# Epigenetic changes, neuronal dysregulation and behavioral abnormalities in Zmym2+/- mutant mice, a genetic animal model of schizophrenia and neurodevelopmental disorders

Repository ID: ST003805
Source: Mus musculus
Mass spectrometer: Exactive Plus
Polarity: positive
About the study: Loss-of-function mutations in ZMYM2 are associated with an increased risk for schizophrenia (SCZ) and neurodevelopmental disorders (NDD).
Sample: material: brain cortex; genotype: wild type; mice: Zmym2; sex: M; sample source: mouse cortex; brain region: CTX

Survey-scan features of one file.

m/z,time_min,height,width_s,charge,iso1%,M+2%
311.255,5.26,4.0e5,2,1,20,-
346.332,5.26,1.2e5,3,-,-,-
335.292,5.26,7.9e4,3,-,-,-
524.339,5.26,7.3e4,2,-,-,-
337.271,5.27,5.2e5,3,1,23,-
329.194,5.27,1.3e5,3,-,-,-
347.315,5.27,1.1e5,3,-,-,-
454.389,5.29,7.3e4,2,-,-,-
548.371,5.29,3.3e5,2,-,-,-
498.415,5.29,2.6e5,11,1,37,-
397.331,5.29,2.1e5,11,-,-,-
568.457,5.29,1.8e5,5,-,-,-
512.431,5.29,1.7e5,9,-,-,-
444.368,5.29,1.6e5,2,-,-,-
367.335,5.29,1.5e5,1,-,-,-
379.321,5.29,1.5e5,2,-,-,-
441.357,5.29,1.4e5,7,-,-,-
463.339,5.29,1.3e5,1,-,-,-
528.426,5.29,1.3e5,10,-,-,-
423.346,5.29,1.1e5,3,-,-,-
379.261,5.29,1.1e5,1,-,-,-
363.287,5.29,1.1e5,1,-,-,-
526.447,5.29,1.0e5,2,-,-,-
321.278,5.29,1.0e5,3,-,-,-
467.279,5.29,9.0e4,2,-,-,-
453.357,5.29,8.1e4,5,-,-,-
481.388,5.29,7.8e4,8,-,-,-
326.306,5.30,3.1e5,3,-,-,-
695.358,5.30,2.8e5,1,-,-,-
422.256,5.30,2.7e5,1,-,-,-
419.315,5.30,2.5e5,3,-,-,-
411.347,5.30,2.1e5,1,-,-,-
584.451,5.30,2.0e5,1,-,-,-
482.360,5.30,2.0e5,2,-,-,-
435.309,5.30,1.6e5,1,-,-,-
554.442,5.30,1.6e5,21,-,-,-
669.350,5.30,1.3e5,1,-,-,-
540.426,5.30,1.2e5,39,-,-,-
570.436,5.30,9.7e4,1,-,-,-
628.478,5.30,9.5e4,1,-,-,-
364.333,5.30,4.3e5,7,-,-,-
465.279,5.30,3.0e5,2,-,-,-
489.241,5.30,2.4e5,1,-,-,-
523.221,5.30,2.1e5,2,-,-,-
598.467,5.30,2.4e5,1,-,-,-
989.563,5.31,7.1e5,3,1,54,-
484.399,5.31,4.3e5,4,-,-,-
668.347,5.31,4.2e5,5,-,-,-
768.520,5.31,3.4e5,1,-,-,-
416.239,5.31,3.2e5,1,-,-,-
270.278,5.31,3.0e5,2,-,-,-
583.324,5.31,3.4e5,3,-,-,-
690.532,5.32,5.0e5,2,-,-,-
439.247,5.32,4.4e5,6,-,-,-
515.396,5.32,6.8e5,2,-,-,-
692.533,5.32,6.6e5,5,-,-,-
371.238,5.32,4.5e5,6,-,-,-
847.482,5.33,3.8e5,3,-,-,-
713.510,5.34,7.2e5,4,-,-,-
768.520,5.34,6.2e5,1,-,-,-
465.280,5.34,3.6e5,4,-,-,-
498.415,5.35,3.4e5,8,-,-,-
497.239,5.36,3.5e5,1,-,-,-
338.341,5.36,5.1e5,2,-,-,-
381.336,5.37,3.5e5,2,-,-,-
542.442,5.37,2.1e5,2,-,-,-
422.257,5.38,2.7e5,3,-,-,-
356.352,5.38,2.2e5,4,-,-,-
265.253,5.38,1.9e5,4,-,-,-
340.393,5.38,4.9e5,3,-,-,-
524.371,5.38,3.0e5,2,-,-,-
344.316,5.38,2.4e5,2,-,-,-
570.436,5.38,1.7e5,4,-,-,-
331.322,5.38,1.6e5,2,-,-,-
441.357,5.38,1.5e5,4,-,-,-
331.339,5.38,1.5e5,2,-,-,-
286.311,5.38,1.4e5,2,-,-,-
481.389,5.38,1.3e5,6,-,-,-
237.221,5.38,9.1e4,3,-,-,-
355.321,5.38,5.2e5,3,-,-,-
506.231,5.38,2.1e5,2,-,-,-
323.294,5.38,2.1e5,2,-,-,-
500.394,5.38,1.5e5,2,-,-,-
365.305,5.38,1.4e5,5,-,-,-
234.950,5.38,9.2e4,3,-,-,-
372.348,5.39,2.2e5,3,-,-,-
628.500,5.39,2.0e5,2,-,-,-
489.241,5.39,1.8e5,2,-,-,-
500.214,5.39,1.7e5,2,-,-,-
414.321,5.39,1.6e5,34,-,-,-
672.526,5.39,1.5e5,3,-,-,-
427.341,5.39,1.3e5,8,-,-,-
325.310,5.39,1.2e5,3,-,-,-
477.356,5.39,1.2e5,3,-,-,-
524.575,5.39,1.1e5,33,-,-,-
526.411,5.39,1.1e5,2,-,-,-
391.318,5.39,8.4e4,3,-,-,-
514.230,5.39,7.6e4,2,-,-,-
341.305,5.39,4.5e5,3,-,-,-
363.287,5.39,2.8e5,3,-,-,-
